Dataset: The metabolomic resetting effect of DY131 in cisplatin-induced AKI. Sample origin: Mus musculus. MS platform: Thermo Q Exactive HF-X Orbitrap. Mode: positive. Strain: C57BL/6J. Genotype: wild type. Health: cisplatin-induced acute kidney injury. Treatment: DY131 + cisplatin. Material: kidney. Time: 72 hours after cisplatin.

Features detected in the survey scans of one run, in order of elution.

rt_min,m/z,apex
0.07,124.1,1.0e5
0.10,226.2,4.7e4
0.10,538.2,6.7e3
0.12,149.1,2.0e4
0.12,323.2,6.7e3
0.15,195.1,4.8e4
0.15,236.1,2.5e4
0.15,182.1,1.9e4
0.16,197.1,1.0e4
0.20,85.1,8.1e4
0.20,176.1,7.1e3
0.21,190.1,6.7e3
0.23,288.3,1.9e5
0.24,104.1,1.9e5
0.24,198.1,9.4e3
0.24,338.3,6.2e3
0.26,169.1,1.8e5
0.31,85.1,8.3e4
0.31,229.2,1.1e4
0.31,325.2,7.8e3
0.31,220.2,7.7e3
0.31,76.0,6.0e3
0.32,236.1,2.2e4
0.32,71.1,7.1e3
0.32,251.2,5.5e3
0.32,368.1,5.5e3
0.34,187.1,5.6e4
0.34,223.1,1.1e4
0.35,241.1,1.3e4
0.37,140.1,3.1e5
0.37,133.1,1.7e5
0.37,225.1,1.4e4
0.37,225.2,9.0e3
0.37,685.2,7.2e3
0.39,429.4,2.7e5
0.39,491.3,1.3e5
0.39,85.1,8.7e4
0.40,236.1,2.3e4
0.42,362.1,3.6e5
0.42,282.1,3.3e5
0.42,104.1,1.9e5
0.42,223.1,7.9e4
0.42,203.0,5.6e3
0.43,254.1,7.7e4
0.43,475.3,7.3e4
0.43,334.0,5.9e4
0.45,296.1,1.3e5
0.45,85.1,9.3e4
0.45,319.3,2.9e4
0.45,252.1,1.9e4
0.45,204.1,7.4e3
0.46,367.3,5.1e4
0.46,460.3,4.7e4
0.46,202.0,3.8e4
0.48,284.1,3.2e5
0.48,175.1,2.7e5
0.48,151.1,7.6e4
0.48,231.1,3.7e4
0.48,214.0,2.1e4
0.48,234.0,9.9e3
0.49,968.8,1.2e5
0.49,945.8,9.9e4
0.49,994.8,5.7e4
0.51,611.2,3.0e5
0.51,538.2,2.2e5
0.51,920.8,1.9e5
0.51,828.6,1.4e5
0.51,896.8,1.4e5
0.51,946.8,1.1e5
0.51,872.8,1.1e5
0.51,900.8,9.9e4
0.51,922.8,8.2e4
0.51,899.8,6.4e4
0.51,874.8,5.6e4
0.51,535.4,5.5e4
0.51,754.5,2.7e4
0.52,634.5,3.5e5
0.52,355.1,3.3e5
0.52,667.5,2.8e5
0.52,654.5,2.6e5
0.52,713.5,2.5e5
0.52,293.2,2.0e5
0.52,704.5,2.0e5
0.52,627.5,1.8e5
0.52,322.1,1.7e5
0.52,420.3,1.4e5
0.52,309.2,1.3e5
0.52,617.5,1.3e5
0.52,248.1,1.1e5
0.52,363.3,8.8e4
0.52,599.5,8.8e4
0.52,623.5,6.3e4
0.52,601.5,6.3e4
0.52,141.1,5.8e4
0.52,201.2,5.2e4
0.52,577.4,4.6e4
0.52,307.2,4.5e4
0.52,190.1,4.0e4
0.54,781.5,1.8e5
0.54,445.4,1.8e5
0.54,444.4,1.8e5
0.54,341.3,1.5e5
0.54,176.1,1.3e5
0.54,461.3,6.6e4
0.54,672.5,4.8e4
0.55,383.3,1.4e5
0.55,149.1,8.4e4
0.55,610.6,7.2e4
0.55,113.0,5.8e4
0.55,273.2,5.0e4
0.57,336.3,3.7e5
0.57,401.3,3.5e5
0.57,626.6,3.5e5
0.57,644.6,3.4e5
0.57,133.1,3.0e5
0.57,503.3,2.8e5
0.57,501.5,2.7e5
0.57,107.1,1.7e5
0.57,163.1,1.6e5
0.57,149.1,1.4e5
0.57,329.2,1.4e5
0.57,618.5,1.3e5
0.57,189.1,1.2e5
0.58,145.1,3.6e5
0.58,155.1,3.6e5
0.58,142.1,3.6e5
0.58,212.2,3.2e5
0.58,403.2,3.2e5
0.58,372.2,2.8e5
0.58,125.1,2.5e5
0.58,135.1,2.5e5
0.58,373.1,2.3e5
0.58,210.2,1.6e5
0.58,353.3,1.3e5
0.58,468.4,1.3e5
0.58,152.1,1.0e5
0.58,127.1,9.0e4
0.58,81.1,8.1e4
0.58,93.1,7.6e4
0.60,261.2,1.7e5
0.60,117.1,1.1e5
0.60,167.9,8.5e4
0.60,80.0,4.1e4
0.62,115.0,2.5e5
0.62,211.2,2.4e5
0.62,154.1,1.8e5
0.62,268.2,1.3e5
0.63,313.3,3.4e5
0.63,191.1,3.0e5
0.63,203.1,2.2e5
0.66,625.5,1.6e5
0.66,98.1,8.7e4
0.73,867.5,2.7e5
0.73,228.2,6.6e4
0.73,199.1,6.4e4
0.73,91.1,5.7e4
0.75,95.1,3.3e5
0.75,274.3,1.4e5
0.75,153.1,7.5e4
0.76,140.1,3.2e5
0.76,361.3,2.3e5
0.76,203.1,1.9e5
0.76,155.1,5.6e4
0.78,137.1,1.6e5
0.79,95.1,3.3e5
0.79,196.1,2.8e5
0.79,191.1,2.5e5
0.79,189.1,1.6e5
0.79,85.1,1.0e5
0.79,139.1,8.6e4
0.79,207.2,7.2e4
0.81,148.0,2.1e5
0.81,158.1,1.3e5
0.81,146.1,9.5e4
0.81,127.1,6.2e4
0.82,129.1,6.3e4
0.84,116.1,2.4e5
0.84,237.2,7.1e4
0.86,208.2,2.4e5
0.86,233.1,1.7e5
0.86,577.5,5.6e4
0.87,158.1,2.1e5
0.87,149.1,5.9e4
0.87,141.1,5.5e4
0.87,386.3,5.1e4
0.89,138.1,1.4e5
0.90,194.1,3.7e5
0.90,358.4,2.0e5
0.90,625.5,1.4e5
0.90,85.1,1.2e5
0.90,181.0,9.2e4
0.90,624.5,5.6e4
0.92,74.1,2.0e5
0.92,295.1,1.8e5
0.93,81.0,2.2e5
0.93,99.1,1.4e5
0.95,628.5,9.0e4
0.95,219.1,9.0e4
0.96,89.1,2.8e5
0.96,208.2,2.8e5
